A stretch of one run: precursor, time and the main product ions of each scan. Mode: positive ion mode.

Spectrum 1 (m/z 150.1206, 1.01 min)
**strong (10-100%)** 82.047,90.979,108.992,120.080,133.079,134.096,135.103,136.106,150.124
**weak (0-10%)** 94.047,136.018

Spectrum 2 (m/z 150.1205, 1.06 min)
**strong (10-100%)** 58.919,107.074,118.059,120.084,121.082,134.093,134.938,135.104,136.110
**weak (0-10%)** 91.904,112.916,116.930,132.080

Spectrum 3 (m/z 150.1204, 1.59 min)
**strong (10-100%)** 96.081,107.075,115.056,118.948,120.084,132.076,134.097,135.103,136.108,148.110
**weak (0-10%)** 105.056,116.929,134.943,136.841

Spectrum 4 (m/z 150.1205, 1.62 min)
**strong (10-100%)** 90.981,91.054,108.082,116.931,119.072,120.081,121.086,122.059,122.098,134.099,135.104,136.110
**weak (0-10%)** 106.066,135.170

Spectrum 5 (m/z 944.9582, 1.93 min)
**strong (10-100%)** 183.132,660.749,702.197,837.681,851.678,861.738,927.309

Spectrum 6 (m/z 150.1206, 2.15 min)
**strong (10-100%)** 107.069,120.079,122.097,134.095,135.105,136.105
**weak (0-10%)** 93.033,93.070,119.069,121.872,122.017,134.823,137.109,148.111

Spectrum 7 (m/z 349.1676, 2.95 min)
**strong (10-100%)** 121.966,142.053,148.901,191.050,203.141,205.049,229.071,249.920,250.247,286.966,289.155,292.899,293.172,324.241

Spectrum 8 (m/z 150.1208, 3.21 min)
**strong (10-100%)** 120.080,134.095,135.104,136.109
**weak (0-10%)** 91.050,105.068,107.070,116.932,117.067,121.082,132.080,134.940,136.130,148.109

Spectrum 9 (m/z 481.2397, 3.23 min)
**strong (10-100%)** 194.932,294.913,308.910,311.156,329.881,351.224,366.122,367.174,382.135,431.787,441.339,463.236,474.726,478.728

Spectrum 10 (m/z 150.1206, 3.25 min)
**strong (10-100%)** 120.079,134.096,135.103,136.107
**weak (0-10%)** 94.071,95.069,103.054,106.068,107.077,108.080,112.956,135.941,140.058,148.110

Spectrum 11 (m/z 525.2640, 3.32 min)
**strong (10-100%)** 247.047,306.052,311.220,311.841,312.161,319.842,330.920,347.341,347.876,348.395,361.023,426.141,434.878,490.813

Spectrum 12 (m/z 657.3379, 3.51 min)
**strong (10-100%)** 197.973,209.833,389.214,410.894,411.414,420.270,421.916,433.895,456.310,468.343,494.798,510.261,597.990,637.397

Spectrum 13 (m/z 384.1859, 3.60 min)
**strong (10-100%)** 99.982,119.063,138.066,239.125,253.095,294.178,302.888,312.055,315.899,325.163,335.920,339.878,340.061,353.170

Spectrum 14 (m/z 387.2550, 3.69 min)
**strong (10-100%)** 178.120,205.131,206.132
**weak (0-10%)** 104.012,155.066,162.920,180.128,193.084,196.127,223.137,227.090,266.977,277.909,311.012

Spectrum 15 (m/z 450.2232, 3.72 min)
**strong (10-100%)** 139.073,164.915,211.051,222.938,230.952,281.163,297.056,297.279,313.199,351.899,373.190,406.950,413.160,447.721

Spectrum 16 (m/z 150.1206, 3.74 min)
**strong (10-100%)** 120.080,134.095,135.103,136.107,137.116
**weak (0-10%)** 104.053,106.064,108.012,109.085,116.975,119.070,121.087,123.103,148.108

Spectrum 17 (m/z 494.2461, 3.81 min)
**strong (10-100%)** 107.964,237.104,257.119,288.911,341.156,346.058,359.104,386.829,388.365,406.829,413.370,432.871,435.313,454.895

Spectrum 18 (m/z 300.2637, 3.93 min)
**strong (10-100%)** 124.112,132.051,140.142,170.093,171.125,190.045,197.055,205.049,206.929,236.162,241.087,243.932,263.728,291.767

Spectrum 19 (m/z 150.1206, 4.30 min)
**strong (10-100%)** 120.080,134.096,135.103,136.106
**weak (0-10%)** 91.055,93.070,104.049,106.067,107.075,117.052,122.095,134.941,136.027,137.109

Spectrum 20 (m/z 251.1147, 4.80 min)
**strong (10-100%)** 97.991,105.072,120.082,121.028,121.098,122.028,149.058,149.134,150.072,184.925,200.941,201.918,205.122,232.916

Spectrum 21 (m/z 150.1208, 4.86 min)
**strong (10-100%)** 120.080,134.095,135.103
**weak (0-10%)** 57.055,90.975,91.057,94.075,104.042,106.066,107.073,108.081,120.101,121.083,136.106

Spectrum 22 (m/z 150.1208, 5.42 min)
**strong (10-100%)** 120.080,134.096,135.104,136.108
**weak (0-10%)** 56.019,93.073,105.040,106.064,108.080,117.076,119.078,121.084,122.096,123.102

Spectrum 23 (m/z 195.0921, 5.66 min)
**strong (10-100%)** 93.039,94.038,95.049,96.050,103.052,116.932,121.027,122.033,122.973,131.948,139.041,149.060
**weak (0-10%)** 94.938,95.912

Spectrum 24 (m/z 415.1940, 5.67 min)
**strong (10-100%)** 99.041,103.050,107.086,118.092,119.086,120.091,121.089,129.055,133.075,135.080,136.086,240.883,295.146,400.930

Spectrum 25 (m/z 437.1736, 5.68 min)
**strong (10-100%)** 203.093,206.116,231.094,292.070,301.968,303.122,303.162,304.122,316.894,325.899,349.150,349.198,374.237,375.250

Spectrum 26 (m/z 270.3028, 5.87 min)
**strong (10-100%)** 117.030,131.003,136.978,141.021,156.175,158.189,159.191,162.936,200.117,218.959,221.079
**weak (0-10%)** 162.890,216.961

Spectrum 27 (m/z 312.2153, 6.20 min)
**strong (10-100%)** 93.054,98.985,104.993,156.052,170.958,189.132,298.134
**weak (0-10%)** 100.856,155.042,157.075,177.014,196.915,204.938,254.897

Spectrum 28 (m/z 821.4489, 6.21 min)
**strong (10-100%)** 289.152,290.161,307.159,555.308
**weak (0-10%)** 177.029,226.950,233.089,339.885,367.162,425.302,441.882,500.836,514.793,561.126

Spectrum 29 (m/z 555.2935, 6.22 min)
**strong (10-100%)** 233.089,251.101,289.151,290.154,307.160
**weak (0-10%)** 66.037,174.941,177.029,256.848,288.924,290.197,291.203,304.875,308.166

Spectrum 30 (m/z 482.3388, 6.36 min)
**strong (10-100%)** 104.107,105.112,109.094,124.996,158.967,166.063,181.030,191.062,220.932,230.928,289.149,309.168,356.917,463.216

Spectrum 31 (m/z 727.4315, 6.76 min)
**strong (10-100%)** 107.970,123.937,125.099,304.911,322.088,335.122,369.933,372.172,372.894,454.858,465.377,529.844,593.822,648.311

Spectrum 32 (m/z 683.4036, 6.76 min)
**strong (10-100%)** 123.119,226.956,276.928,279.118,284.269,289.057,366.877,381.183,418.855,439.143,478.842,518.481,600.914,681.397

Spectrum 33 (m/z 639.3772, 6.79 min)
**strong (10-100%)** 184.071,241.069,263.152,279.165,281.204,289.921,301.138,311.189,347.194,359.192,401.150,500.798,533.415,572.428

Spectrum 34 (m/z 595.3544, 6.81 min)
**strong (10-100%)** 158.969,222.119,257.925,301.145,326.899,366.923,392.874,392.925,399.258,407.207,442.188,454.905,593.245,593.429

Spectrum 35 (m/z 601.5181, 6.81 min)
**strong (10-100%)** 296.964,303.138,331.195,332.237,334.232,335.236,345.922,439.856,447.296,483.242,535.406
**weak (0-10%)** 266.942,381.218,402.877

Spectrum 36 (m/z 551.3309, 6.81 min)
**strong (10-100%)** 163.109,170.090,172.071,262.918,270.319,271.110,284.910,287.722,337.256,353.095,422.210,427.210,490.324,491.303

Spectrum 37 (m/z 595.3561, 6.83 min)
**strong (10-100%)** 175.949,216.918,283.096,301.149,321.888,324.862,327.183,344.842,345.904,363.227,373.890,401.225,469.231,571.271

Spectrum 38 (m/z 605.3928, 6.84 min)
**strong (10-100%)** 178.112,179.109,184.081,239.181,270.308,333.236,334.239,335.129,335.235,341.157,404.277,435.236,472.185,542.276

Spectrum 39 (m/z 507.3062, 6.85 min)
**strong (10-100%)** 137.132,149.093,157.101,195.060,218.916,236.930,288.249,288.915,317.033,340.903,347.053,449.256,490.360,505.230

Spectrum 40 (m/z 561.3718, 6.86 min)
**strong (10-100%)** 123.046,137.023,141.090,226.956,236.138,238.950,288.922,347.208,363.918,411.181,474.796,484.994,494.299,559.310

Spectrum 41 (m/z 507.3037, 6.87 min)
**strong (10-100%)** 234.081,243.115,305.172,319.222,363.086,400.898,404.308,407.355,413.905,421.225,459.202,464.758,505.292,505.413

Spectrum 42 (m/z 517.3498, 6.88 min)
**strong (10-100%)** 171.060,184.884,188.913,226.893,230.900,262.927,296.964,305.213,348.254,351.127,378.216,485.046,514.793,515.372

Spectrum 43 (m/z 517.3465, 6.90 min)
**strong (10-100%)** 104.105,200.957,217.122,251.133,305.241,343.081,370.867,382.831,387.785,405.289,414.212,433.219,459.341,515.361

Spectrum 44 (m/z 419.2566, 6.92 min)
**strong (10-100%)** 165.010,171.062,221.123,274.911,280.106,293.133,300.914,329.205,331.209,333.169,353.065,359.240,368.888,417.266

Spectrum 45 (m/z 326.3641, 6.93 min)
**strong (10-100%)** 98.984,106.904,131.108,163.106,181.043,186.221,187.229,197.116,214.252,244.921

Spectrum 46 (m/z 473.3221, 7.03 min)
**strong (10-100%)** 109.100,110.069,133.052,234.154,275.120,281.187,289.054,293.171,334.889,351.135,362.158,382.716,395.307,471.268

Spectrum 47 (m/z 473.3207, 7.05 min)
**strong (10-100%)** 123.044,168.927,255.123,260.171,273.074,307.129,313.915,341.047,349.151,363.284,371.881,402.894,405.146,471.252

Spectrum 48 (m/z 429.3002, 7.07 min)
**strong (10-100%)** 147.025,158.962,161.102,200.949,226.947,232.928,265.143,291.124,312.291,369.217,373.147,375.141,415.309,427.232

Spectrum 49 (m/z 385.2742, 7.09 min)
**strong (10-100%)** 149.059,171.005,184.927,227.922,241.142,324.317,327.169

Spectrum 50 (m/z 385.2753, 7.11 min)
**strong (10-100%)** 91.055,181.166,209.110,263.264,269.145,282.133,293.129,304.863

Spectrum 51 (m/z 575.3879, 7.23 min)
**strong (10-100%)** 87.898,222.944,236.921,245.105,252.868,288.920,289.914,309.190,311.255,356.086,359.259,389.838,469.869,531.320

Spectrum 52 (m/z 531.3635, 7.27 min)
**strong (10-100%)** 149.025,151.073,194.938,262.930,265.105,265.254,283.099,326.216,330.902,362.806,407.806,428.902,435.302,443.332

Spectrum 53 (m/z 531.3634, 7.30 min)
**strong (10-100%)** 168.059,240.941,248.249,253.140,278.138,343.203,422.823,443.168,446.257,455.851,465.054,472.366,486.133,527.414

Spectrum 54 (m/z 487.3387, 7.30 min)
**strong (10-100%)** 185.006,194.008,200.946,203.022,212.944,256.909,275.136,290.215,318.881,352.886,356.867,485.278,485.344,485.374

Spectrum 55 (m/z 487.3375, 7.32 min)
**strong (10-100%)** 148.113,158.964,226.222,232.922,262.918,306.153,309.053,334.881,356.916,358.169,365.141,431.345,471.341,485.514

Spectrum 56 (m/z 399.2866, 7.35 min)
**strong (10-100%)** 133.078,137.105,139.010,139.114,147.110,158.960,171.099,212.051,227.193,297.205,304.134,332.193,337.210,397.286

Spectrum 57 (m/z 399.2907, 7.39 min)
**strong (10-100%)** 111.116,132.001,149.103,163.111,178.928,180.963,194.940,232.895,267.899,302.151,305.242,312.144,315.154,340.356

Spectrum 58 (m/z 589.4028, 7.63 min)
**strong (10-100%)** 95.090,191.066,197.074,236.926,321.201,324.893,335.291,352.182,453.164,460.868,486.855,520.837,547.397,586.215

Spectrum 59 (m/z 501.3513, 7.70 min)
**strong (10-100%)** 158.965,202.088,237.151,247.141,262.113,316.891,371.298,373.837,374.230,427.186,441.290,445.325,457.341,476.103

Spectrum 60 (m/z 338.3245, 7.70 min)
**strong (10-100%)** 224.128,225.134,336.248
**weak (0-10%)** 114.091,116.986,125.054,134.999,141.949,150.094,153.110,160.923,167.101,195.089,226.135

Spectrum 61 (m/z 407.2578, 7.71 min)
**strong (10-100%)** 169.050,179.107,180.936,181.065,224.910,237.115,281.174,292.911,295.150,296.160,341.245,349.155,360.075,360.872

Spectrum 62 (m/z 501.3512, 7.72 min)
**strong (10-100%)** 107.054,158.959,226.950,226.980,267.151,273.193,278.933,281.091,298.063,303.083,316.906,322.904,409.839,499.339

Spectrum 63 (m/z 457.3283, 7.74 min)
**strong (10-100%)** 90.979,178.022,191.174,208.949,236.037,237.102,265.170,331.208,340.363,348.849,397.252,415.267,442.750,453.679

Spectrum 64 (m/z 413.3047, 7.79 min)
**strong (10-100%)** 150.128,159.992,162.172,163.961,179.069,189.012,218.921,281.888,302.061,310.858,320.889,371.171,411.217

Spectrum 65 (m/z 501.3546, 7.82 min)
**strong (10-100%)** 158.964,194.946,226.954,228.948,232.910,248.912,271.091,319.226,335.220,348.269,400.225,439.218,499.311,499.362

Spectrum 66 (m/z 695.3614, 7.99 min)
**strong (10-100%)** 150.067,158.961,200.952,206.060,216.921,226.953,285.936,338.926,365.302,418.872,424.908,438.689,510.258,615.823

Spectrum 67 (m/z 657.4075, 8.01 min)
**strong (10-100%)** 219.172,267.120,268.126,323.186,324.191,325.189,379.244,415.172,433.191,471.236,519.254,527.298,528.308,583.378

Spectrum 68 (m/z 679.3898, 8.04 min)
**strong (10-100%)** 200.951,228.139,253.162,285.236,292.189,310.925,322.881,323.182,336.924,340.906,546.496,594.443,677.438,677.532

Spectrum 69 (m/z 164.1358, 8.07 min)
**strong (10-100%)** 120.080,134.097,135.105,136.106,148.109,149.118,150.093,150.120
**weak (0-10%)** 109.100,115.049,137.113

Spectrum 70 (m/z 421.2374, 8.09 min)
**strong (10-100%)** 98.065,107.050,125.062,135.048,136.046,153.054,154.052,155.066,158.956,171.064,249.101,305.164,361.237,362.259

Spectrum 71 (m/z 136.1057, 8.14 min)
**strong (10-100%)** 92.040,93.058,94.063,95.085,106.063,115.052,120.082,121.088,122.090,134.095
**weak (0-10%)** 107.075,124.077

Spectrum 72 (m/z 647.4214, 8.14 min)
**strong (10-100%)** 335.218,336.220,337.095
**weak (0-10%)** 191.028,193.083,223.090,263.235,287.118,289.155,315.277,327.082,328.051,337.282,364.137

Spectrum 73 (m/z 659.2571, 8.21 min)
**strong (10-100%)** 216.937,243.941,301.130,303.029,319.933,320.852,381.948,404.723,426.867,443.305,534.888,544.412,590.333,592.811

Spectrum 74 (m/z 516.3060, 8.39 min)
**strong (10-100%)** 147.110,158.964,202.122,216.101,226.953,230.117,248.129,249.129,266.139,300.201,344.197,400.257,405.223,456.307

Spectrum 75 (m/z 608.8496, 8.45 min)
**strong (10-100%)** 200.948,217.938,325.259,336.917,373.885,379.149,380.894,446.891,457.211,488.333,607.312,607.349
**weak (0-10%)** 158.964,405.148

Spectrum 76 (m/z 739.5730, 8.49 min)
**strong (10-100%)** 158.963,226.954,243.947,362.937,377.308,381.299,382.300,382.367,433.326,462.871,518.492,632.841,680.471,689.461

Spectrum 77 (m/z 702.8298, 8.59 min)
**strong (10-100%)** 148.017,158.932,158.964,200.950,225.071,226.951,294.931,357.060,362.920,430.914,499.170,517.390,657.308,699.497

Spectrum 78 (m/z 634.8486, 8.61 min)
**strong (10-100%)** 220.901,226.951,227.046,325.159,347.304,362.927,363.929,364.852,385.231,416.853,430.912,631.413,632.251,632.407

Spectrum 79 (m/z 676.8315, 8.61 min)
**strong (10-100%)** 184.078,200.953,226.952,227.955,246.943,268.939,270.976,319.180,333.182,336.929,540.363,552.509,579.390,675.326

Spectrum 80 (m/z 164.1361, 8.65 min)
**strong (10-100%)** 107.075,120.081,121.089,134.096,135.102,136.104,148.111,149.116,164.139
**weak (0-10%)** 148.176,150.108

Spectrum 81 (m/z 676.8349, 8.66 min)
**strong (10-100%)** 197.978,198.993,200.953,217.938,296.329,316.210,336.929,404.921,407.270,410.468,472.896,540.195,608.906,673.413

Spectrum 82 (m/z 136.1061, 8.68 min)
**strong (10-100%)** 103.072,104.048,106.066,107.068,118.062,120.080,120.878,121.088,122.061,122.090,122.107,134.097

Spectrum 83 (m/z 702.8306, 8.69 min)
**strong (10-100%)** 135.001,158.966,226.949,294.931,298.917,362.924,364.938,377.282,430.914,433.185,568.878,586.841,699.982,700.946

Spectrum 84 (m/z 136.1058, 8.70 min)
**strong (10-100%)** 106.065,120.079,121.088,134.097
**weak (0-10%)** 93.060,94.065,104.057,107.064,114.941,121.067,122.092

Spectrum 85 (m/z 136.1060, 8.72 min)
**strong (10-100%)** 68.087,91.057,105.054,106.066,107.075,117.065,118.063,119.072,120.081,121.089,122.091,134.097
**weak (0-10%)** 93.068,104.887

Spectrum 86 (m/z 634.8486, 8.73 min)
**strong (10-100%)** 158.964,226.951,277.133,294.940,306.257,307.139,309.144,361.117,362.935,461.379,477.210,550.257,563.406,632.423

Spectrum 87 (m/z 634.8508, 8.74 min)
**strong (10-100%)** 158.964,160.967,184.070,226.950,306.887,325.166,362.934,500.141,531.374,567.897,568.362,571.388,598.399,621.269

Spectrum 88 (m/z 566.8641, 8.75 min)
**strong (10-100%)** 158.962,160.902,174.954,181.080,213.132,226.953,265.957,289.215,291.144,294.941,324.219,543.322
**weak (0-10%)** 115.077,527.308

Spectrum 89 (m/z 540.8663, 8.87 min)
**strong (10-100%)** 107.962,135.006,158.964,160.010,192.177,200.952,213.065,228.881,265.957,297.275,310.921,370.262,409.180,459.371

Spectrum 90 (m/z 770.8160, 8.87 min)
**strong (10-100%)** 216.926,219.056,220.942,226.951,227.958,280.893,294.938,295.943,362.923,430.909,433.352,518.484,563.561,745.797

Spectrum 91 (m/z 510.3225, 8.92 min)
**strong (10-100%)** 158.963,226.956,246.021,267.036,284.111,309.175,311.047,439.192,441.325,451.281,480.802,507.979,508.319,508.567

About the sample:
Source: Acropora yongei
Mass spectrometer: maXis
Method: C18 UPLC, positive ESI, maXis Q-TOF
Material: coral tissue extract
Extract: 70% methanol
Study: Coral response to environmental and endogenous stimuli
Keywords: coral, bleaching, growth, ontogeny
